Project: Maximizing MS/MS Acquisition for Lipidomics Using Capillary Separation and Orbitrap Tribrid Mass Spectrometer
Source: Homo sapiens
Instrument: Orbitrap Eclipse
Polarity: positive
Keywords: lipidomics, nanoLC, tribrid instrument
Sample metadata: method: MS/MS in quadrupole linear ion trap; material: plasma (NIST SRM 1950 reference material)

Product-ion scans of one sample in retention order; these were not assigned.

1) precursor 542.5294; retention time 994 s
483.2101 (100.0)
270.3280 (63.1)
184.0791 (24.2)
273.1510 (18.5)
86.0500 (15.4)
133.0140 (11.2)
88.9711 (9.9)
337.3070 (9.9)
146.9051 (9.6)
123.1000 (7.1)

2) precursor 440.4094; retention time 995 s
440.4050 (100.0)
340.3720 (73.0)
283.2971 (17.4)
300.3281 (13.4)
62.0280 (3.9)
380.3070 (3.0)
123.0820 (2.4)
102.1180 (2.3)
384.2940 (2.2)
85.0451 (1.6)

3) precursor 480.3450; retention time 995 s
480.3470 (100.0)
339.3521 (57.0)
184.0670 (13.0)
240.0941 (11.0)
180.9960 (6.8)
61.9951 (5.0)
308.2980 (3.9)
125.0210 (3.3)
462.3730 (2.5)
265.3190 (2.4)

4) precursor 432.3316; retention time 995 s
119.1401 (100.0)
135.0450 (32.4)
397.2841 (15.3)
285.2340 (12.1)
282.3250 (7.5)
69.0630 (4.7)
129.0800 (4.1)
415.2050 (3.4)
107.1190 (3.0)
85.0961 (2.6)

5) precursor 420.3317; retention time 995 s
171.0950 (100.0)
172.1220 (88.0)
173.1680 (53.5)
127.1721 (33.0)
109.1170 (14.4)
149.0270 (8.4)
71.0710 (4.4)
113.0870 (3.5)
133.1400 (2.9)
85.0661 (2.3)

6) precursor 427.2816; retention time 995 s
203.1250 (100.0)
185.0970 (29.5)
139.0880 (27.5)
71.0500 (14.7)
121.1510 (12.2)
57.0300 (10.3)
81.0301 (3.7)
149.0820 (3.6)
97.1141 (3.3)
165.0831 (3.3)

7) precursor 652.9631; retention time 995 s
553.0211 (100.0)
510.9160 (76.2)
525.8890 (61.8)
468.8620 (60.6)
426.7010 (48.6)
441.7260 (46.9)
384.7951 (43.2)
184.0940 (32.3)
356.7490 (26.4)
584.8311 (25.8)

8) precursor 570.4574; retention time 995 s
89.0720 (100.0)
133.0390 (88.5)
371.2480 (69.5)
511.4060 (65.7)
104.1200 (53.9)
177.1390 (41.9)
270.2300 (38.1)
184.1380 (36.3)
81.0901 (14.5)
71.0790 (14.0)

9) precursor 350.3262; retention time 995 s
89.0061 (100.0)
151.0591 (99.5)
350.3231 (56.2)
133.1131 (30.8)
56.9860 (21.1)
294.1410 (14.9)
71.0070 (13.1)
84.9960 (12.1)
161.0381 (11.5)
170.9641 (9.2)

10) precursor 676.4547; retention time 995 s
184.0860 (100.0)
185.0890 (18.9)
86.0660 (3.9)

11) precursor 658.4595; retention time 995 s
102.0581 (100.0)
184.1391 (48.6)
89.0690 (26.4)
133.0211 (24.7)
128.0781 (12.9)
177.0420 (10.2)
459.2331 (8.3)
71.0240 (6.4)
86.9900 (6.0)
83.9960 (5.4)

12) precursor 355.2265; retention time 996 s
285.0121 (100.0)
73.0061 (63.4)
90.9990 (62.6)
263.2430 (44.3)
299.1740 (43.7)
245.2531 (40.2)
81.0220 (33.3)
95.0660 (32.6)
109.1151 (31.7)
337.3191 (28.1)

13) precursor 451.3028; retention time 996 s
141.1100 (100.0)
395.2920 (79.1)
142.1330 (45.2)
433.4490 (36.6)
148.9860 (27.4)
85.1001 (24.9)
71.0321 (23.8)
123.1001 (23.2)
415.3500 (17.7)
391.3841 (12.9)

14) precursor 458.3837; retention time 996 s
309.2631 (100.0)
381.3311 (62.9)
308.2890 (26.3)
239.0600 (26.1)
225.0341 (23.2)
149.0160 (20.5)
403.2281 (20.2)
299.0620 (20.0)
166.9550 (17.2)
221.0921 (17.1)

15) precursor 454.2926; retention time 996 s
313.3270 (100.0)
84.9260 (68.1)
436.2770 (12.1)
354.3330 (11.6)
395.2841 (10.3)
123.0700 (10.1)
419.2380 (10.0)
401.2511 (8.1)
111.1460 (7.6)
95.0861 (7.6)

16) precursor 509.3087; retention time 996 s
463.3810 (100.0)
466.2980 (19.6)
449.3391 (19.3)
403.3370 (17.5)
381.3430 (10.8)
351.2581 (9.6)
105.0760 (5.3)
448.3150 (3.8)
181.0641 (3.3)
184.0421 (3.0)

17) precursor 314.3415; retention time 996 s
91.1070 (100.0)
225.0771 (94.6)
54.9431 (72.9)
92.1090 (61.4)
81.0240 (44.3)
149.0380 (43.1)
149.9411 (30.9)
57.9730 (20.3)
99.0870 (10.5)
57.0220 (9.7)

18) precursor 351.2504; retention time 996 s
351.2550 (100.0)
98.9901 (50.4)
295.2450 (17.3)
151.0420 (14.3)
101.0790 (13.1)
89.0721 (11.7)
102.1131 (11.2)
57.0131 (11.2)
123.0491 (10.3)
94.9460 (7.7)

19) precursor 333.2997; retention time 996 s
89.0320 (100.0)
56.9271 (83.2)
71.0221 (62.7)
315.2851 (39.7)
58.9580 (37.5)
80.9631 (32.0)
151.0660 (30.2)
165.2021 (27.9)
123.1030 (22.9)
133.0580 (22.3)

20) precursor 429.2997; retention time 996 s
355.2201 (100.0)
358.9630 (43.1)
299.2070 (30.4)
203.1520 (30.3)
204.0380 (26.3)
327.1761 (19.0)
205.1261 (15.7)
72.9800 (10.9)
91.0090 (9.9)
139.0820 (9.4)

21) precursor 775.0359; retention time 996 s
509.9750 (100.0)
467.8781 (70.6)
577.9180 (67.8)
541.9500 (65.4)
513.7350 (63.6)
715.0060 (48.0)
605.0071 (42.0)
425.8150 (35.0)
399.8390 (22.7)
590.9330 (21.4)

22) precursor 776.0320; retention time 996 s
512.0200 (100.0)
579.9220 (58.9)
716.9810 (58.2)
515.8890 (50.6)
484.8370 (36.0)
469.6530 (31.9)
606.9650 (30.1)
511.1820 (29.8)
554.1171 (27.1)
468.7690 (25.2)

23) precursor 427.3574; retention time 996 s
203.0990 (100.0)
139.1541 (29.7)
185.1040 (27.9)
121.1430 (12.5)
57.0161 (9.4)
81.0591 (4.6)
165.0511 (3.8)
149.0900 (3.4)
111.0950 (3.3)
69.0721 (2.7)

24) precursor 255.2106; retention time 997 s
255.2070 (100.0)
199.1140 (37.3)
171.1200 (19.2)
56.9591 (16.6)
69.0381 (15.9)
83.0890 (14.6)
97.0350 (14.5)
157.1140 (13.1)
94.9900 (12.9)
213.0900 (10.9)

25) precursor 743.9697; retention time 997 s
539.0050 (100.0)
620.9160 (75.5)
511.8200 (52.7)
454.9150 (51.5)
412.7410 (37.4)
469.7660 (36.8)
525.8691 (21.8)
496.8080 (19.3)
399.7420 (15.0)
483.9430 (14.2)

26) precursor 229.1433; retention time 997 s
100.0831 (100.0)
69.0021 (35.5)
114.0690 (25.8)
55.0820 (18.3)
115.0851 (15.7)
107.9930 (13.0)
88.0680 (11.8)
151.0410 (9.6)
154.9970 (8.9)
83.0660 (8.2)

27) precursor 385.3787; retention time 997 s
224.9940 (100.0)
324.3110 (67.1)
239.0140 (52.8)
221.0851 (36.2)
99.0320 (31.5)
299.0940 (22.3)
149.0550 (19.5)
166.9460 (18.9)
73.0520 (17.7)
227.0480 (16.4)

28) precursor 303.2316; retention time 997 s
303.2290 (100.0)
257.2050 (23.4)
285.1130 (23.2)
95.0830 (18.8)
56.9921 (16.7)
109.0900 (16.2)
121.0361 (13.8)
135.0390 (13.4)
98.9840 (12.9)
133.0581 (10.7)

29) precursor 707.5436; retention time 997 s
365.2631 (100.0)
86.0601 (17.4)
184.0041 (17.3)
340.3460 (6.7)
364.9070 (4.5)
305.2211 (4.2)
365.8840 (3.6)
123.0691 (2.8)
271.2341 (2.7)

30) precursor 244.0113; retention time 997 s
83.0861 (100.0)
73.0201 (24.2)
159.9510 (19.0)
215.9971 (7.9)
84.9781 (7.0)
188.0360 (6.1)
130.0021 (5.9)
69.0400 (4.5)
111.9770 (4.5)
132.0520 (4.3)
